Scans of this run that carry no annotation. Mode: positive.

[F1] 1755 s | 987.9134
# mass, Relative intensity
601.488, 164
602.464, 77
603.541, 65
604.537, 81
621.454, 31
632.733, 48
687.559, 369
688.666, 474
689.438, 67
690.563, 308
714.585, 46
952.769, 131
970.643, 999

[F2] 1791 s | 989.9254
# mass, Relative intensity
427.365, 107
599.225, 50
602.007, 191
603.616, 459
604.423, 428
605.448, 96
606.529, 97
620.818, 111
621.358, 138
623.744, 91
625.503, 55
632.641, 95
659.826, 92
685.495, 67
687.005, 128
688.622, 539
689.639, 548
690.685, 869
691.663, 552
692.508, 251
707.691, 143
709.621, 171
954.900, 629
972.532, 999
973.157, 325

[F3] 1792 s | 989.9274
# mass, Relative intensity
576.593, 53
602.835, 87
603.650, 372
604.604, 342
605.558, 115
606.594, 41
630.820, 58
662.603, 42
687.591, 129
688.693, 75
689.513, 628
690.642, 471
691.637, 225
692.628, 163
705.503, 73
706.186, 81
707.632, 65
709.454, 58
715.630, 50
809.874, 34
929.503, 40
953.502, 67
972.786, 999

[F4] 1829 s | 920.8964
# mass, Relative intensity
251.317, 80
441.498, 42
561.412, 39
575.474, 572
577.313, 37
591.957, 36
599.448, 373
605.680, 33
619.636, 90
621.668, 202
623.403, 287
624.310, 99
647.491, 153
693.358, 71
747.600, 46
871.418, 37
885.852, 149
903.740, 999

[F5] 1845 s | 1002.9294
# mass, Relative intensity
534.237, 43
601.636, 251
602.364, 481
603.534, 429
604.651, 158
617.690, 42
631.143, 34
674.635, 126
687.549, 58
688.596, 43
689.507, 41
701.514, 123
702.564, 347
703.611, 643
704.555, 310
705.617, 357
727.637, 57
746.539, 67
813.738, 109
866.954, 34
956.765, 35
967.825, 122
985.826, 999

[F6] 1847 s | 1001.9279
# mass, Relative intensity
576.743, 58
601.518, 418
602.521, 642
603.589, 44
604.523, 51
615.610, 40
618.438, 38
629.438, 41
674.331, 60
688.796, 50
701.583, 259
702.518, 694
703.757, 230
704.640, 441
727.725, 33
728.459, 42
966.875, 177
984.635, 999
985.243, 58

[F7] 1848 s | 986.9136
# mass, Relative intensity
601.407, 460
603.559, 49
629.537, 57
685.585, 47
687.504, 422
689.554, 336
713.479, 37
951.808, 106
969.675, 999

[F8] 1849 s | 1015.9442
# mass, Relative intensity
576.569, 75
601.467, 95
602.528, 163
603.530, 35
604.414, 235
629.555, 64
630.552, 159
631.265, 47
632.551, 174
657.728, 33
659.658, 56
660.535, 128
685.783, 39
686.415, 33
687.368, 39
688.529, 280
715.690, 292
716.674, 501
717.641, 66
718.707, 322
742.677, 45
980.568, 173
981.193, 52
998.196, 152
998.862, 999

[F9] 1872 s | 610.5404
# mass, Relative intensity
221.281, 45
267.004, 82
281.099, 68
313.197, 578
337.244, 319
354.972, 999
542.807, 210
575.406, 668
592.933, 156
593.532, 82

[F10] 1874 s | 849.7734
# mass, Relative intensity
549.428, 116
550.468, 198
551.424, 234
552.436, 330
575.491, 581
576.448, 999
577.404, 95
578.560, 262
604.496, 51
832.623, 107

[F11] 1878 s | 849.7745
# mass, Relative intensity
313.336, 40
549.399, 157
550.452, 194
551.461, 286
552.454, 419
575.423, 579
576.422, 999
577.464, 124
578.444, 265
604.476, 54
832.532, 176

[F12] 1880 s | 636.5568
# mass, Relative intensity
337.270, 123
339.242, 194
601.468, 999
618.672, 53
619.509, 708

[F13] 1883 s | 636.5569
# mass, Relative intensity
337.345, 144
339.242, 174
568.958, 43
601.449, 999
619.396, 638

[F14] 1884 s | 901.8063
# mass, Relative intensity
600.597, 71
601.487, 476
602.459, 999
603.465, 225
604.534, 343
866.788, 129
884.670, 694

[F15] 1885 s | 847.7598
# mass, Relative intensity
547.274, 83
548.524, 278
549.398, 268
550.338, 575
573.440, 607
574.453, 999
575.486, 388
576.531, 681
577.562, 34
578.364, 95
601.450, 111
602.524, 323
604.429, 38
812.821, 195
830.518, 914
831.043, 140

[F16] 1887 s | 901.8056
# mass, Relative intensity
601.485, 666
602.496, 999
603.491, 227
604.525, 391
866.692, 81
884.721, 854

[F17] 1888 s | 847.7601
# mass, Relative intensity
313.223, 30
314.340, 39
547.423, 140
548.478, 190
549.447, 228
550.456, 382
551.389, 33
573.403, 506
574.468, 999
575.456, 267
576.410, 859
578.526, 50
601.537, 133
602.528, 265
812.630, 141
829.947, 45
830.695, 896

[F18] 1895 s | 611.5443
# mass, Relative intensity
221.231, 52
222.159, 57
266.969, 39
267.943, 72
281.090, 60
282.039, 36
313.258, 141
314.319, 100
355.011, 687
356.085, 999
372.040, 52
542.816, 30
576.572, 195
577.727, 48
594.170, 83

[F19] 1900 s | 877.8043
# mass, Relative intensity
575.566, 57
576.488, 183
577.484, 562
578.440, 999
579.499, 141
580.583, 144
597.654, 41
601.601, 60
602.519, 81
603.483, 366
604.451, 858
621.539, 68
795.817, 43
860.690, 388

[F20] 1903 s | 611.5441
# mass, Relative intensity
221.077, 116
266.996, 75
268.154, 57
281.146, 49
313.246, 158
314.300, 194
338.297, 90
355.029, 685
355.993, 999
372.047, 34
478.045, 30
542.931, 54
576.443, 288
593.420, 64
594.556, 130

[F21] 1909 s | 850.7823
# mass, Relative intensity
550.410, 64
551.408, 369
552.485, 86
553.593, 150
575.452, 96
576.415, 306
577.429, 999
578.446, 84
579.414, 106
833.509, 102

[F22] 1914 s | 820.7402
# mass, Relative intensity
263.218, 70
521.371, 313
522.381, 41
523.445, 705
546.843, 167
547.426, 983
548.387, 33
549.363, 353
551.435, 47
575.394, 999
575.992, 49
576.544, 30
577.438, 298
603.500, 87
785.605, 44
803.541, 184

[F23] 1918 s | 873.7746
# mass, Relative intensity
574.451, 99
575.515, 143
576.457, 277
578.478, 36
599.334, 128
600.457, 339
602.518, 80
838.637, 62
856.543, 999
857.110, 32

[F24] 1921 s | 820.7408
# mass, Relative intensity
263.261, 40
521.333, 302
523.396, 608
546.268, 33
547.376, 999
549.384, 390
575.364, 865
577.560, 268
603.419, 107
785.656, 41
802.909, 31
803.518, 175

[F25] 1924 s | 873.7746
# mass, Relative intensity
573.492, 33
574.499, 50
575.381, 94
576.417, 172
599.478, 118
600.496, 252
602.481, 70
838.590, 93
856.628, 999

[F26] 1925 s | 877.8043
# mass, Relative intensity
575.358, 88
576.559, 85
577.500, 482
578.475, 999
579.338, 108
580.586, 87
601.533, 39
602.584, 88
603.541, 385
604.548, 606
860.107, 62
860.722, 356

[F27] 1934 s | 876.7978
# mass, Relative intensity
575.513, 69
576.430, 215
577.414, 999
578.462, 199
579.470, 234
601.546, 89
602.467, 284
603.438, 810
604.423, 32
605.540, 68
841.755, 73
859.019, 55
859.627, 582

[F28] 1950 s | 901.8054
# mass, Relative intensity
600.660, 75
601.440, 495
602.474, 999
603.512, 196
604.575, 397
866.768, 116
884.656, 658

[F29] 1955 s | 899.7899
# mass, Relative intensity
599.457, 142
600.395, 304
601.448, 231
602.520, 342
864.643, 64
882.596, 999

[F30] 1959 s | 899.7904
# mass, Relative intensity
578.511, 38
599.491, 178
600.437, 317
601.547, 152
602.452, 245
603.480, 36
604.479, 45
864.759, 100
882.659, 999

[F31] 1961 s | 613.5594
# mass, Relative intensity
221.050, 47
222.237, 59
223.203, 112
269.136, 63
270.063, 203
281.858, 55
313.293, 347
314.188, 329
339.391, 265
340.363, 236
341.268, 90
342.177, 117
354.982, 340
355.965, 999
357.039, 486
358.103, 929
365.767, 57
373.947, 70
413.459, 77
438.399, 62
451.552, 110
453.766, 63
454.540, 87
466.226, 48
490.770, 75
545.775, 81
578.559, 686
579.317, 45
579.872, 164
595.644, 142
596.539, 477

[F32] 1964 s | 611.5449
# mass, Relative intensity
221.134, 41
222.191, 70
266.987, 47
268.002, 79
281.171, 77
313.175, 155
314.193, 115
337.244, 99
338.188, 94
354.985, 699
355.955, 999
371.022, 38
411.904, 32
436.264, 34
496.293, 36
542.805, 32
576.509, 344
594.299, 68

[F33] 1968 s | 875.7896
# mass, Relative intensity
575.506, 284
576.450, 450
577.481, 233
578.436, 350
601.474, 311
602.487, 725
604.464, 62
840.669, 111
857.859, 32
858.589, 999

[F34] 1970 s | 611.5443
# mass, Relative intensity
221.148, 60
280.958, 81
282.123, 133
313.322, 163
337.251, 128
338.341, 99
355.132, 999
356.013, 905
372.097, 44
566.347, 59
576.479, 313
593.955, 224

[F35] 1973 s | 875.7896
# mass, Relative intensity
575.443, 353
576.490, 582
577.429, 211
578.537, 363
601.428, 422
602.447, 905
604.441, 69
840.638, 118
857.910, 150
858.627, 999

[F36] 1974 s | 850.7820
# mass, Relative intensity
549.436, 41
550.428, 92
551.448, 326
552.520, 113
553.506, 93
575.413, 72
576.444, 333
577.419, 999
578.526, 75
579.586, 70
833.505, 136

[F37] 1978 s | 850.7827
# mass, Relative intensity
550.435, 63
551.440, 257
552.443, 114
553.518, 60
575.560, 45
576.462, 266
577.438, 999
578.503, 43
579.589, 70
833.633, 93

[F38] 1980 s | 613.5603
# mass, Relative intensity
183.237, 51
222.224, 56
224.133, 44
281.134, 68
283.867, 41
285.217, 49
313.181, 334
314.179, 597
339.255, 171
340.304, 270
355.078, 234
355.938, 502
357.110, 459
358.055, 999
371.769, 55
372.988, 100
411.672, 62
438.229, 53
466.544, 109
471.406, 41
480.134, 40
542.741, 150
544.634, 65
578.102, 153
578.629, 282
594.314, 78
595.891, 150
596.467, 345

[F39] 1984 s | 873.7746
# mass, Relative intensity
573.539, 41
574.705, 34
575.481, 133
576.520, 263
578.553, 34
599.518, 107
600.436, 226
602.199, 35
602.722, 57
838.807, 62
855.800, 39
856.576, 999

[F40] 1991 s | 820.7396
# mass, Relative intensity
263.322, 33
521.340, 287
523.392, 665
547.406, 999
549.345, 386
575.439, 967
577.572, 307
603.657, 81
785.465, 58
803.450, 230

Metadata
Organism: Mus musculus
MS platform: LTQ-FT Thermo Scientific
Preparation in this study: Lipid droplets isolated from mouse liver, lipids extracted, diluted 1:50 for TG and 1:3 for phospholipids; reverse-phase C18 UHPLC (Hypersil GOLD) with positive ESI on LTQ-FT Ultra.
Treatment: fasted, normal chow diet
Method: phospholipid positive mode LC-MS, FT-ICR
Material: hepatocyte lipid droplets
Genotype: wild type
Study: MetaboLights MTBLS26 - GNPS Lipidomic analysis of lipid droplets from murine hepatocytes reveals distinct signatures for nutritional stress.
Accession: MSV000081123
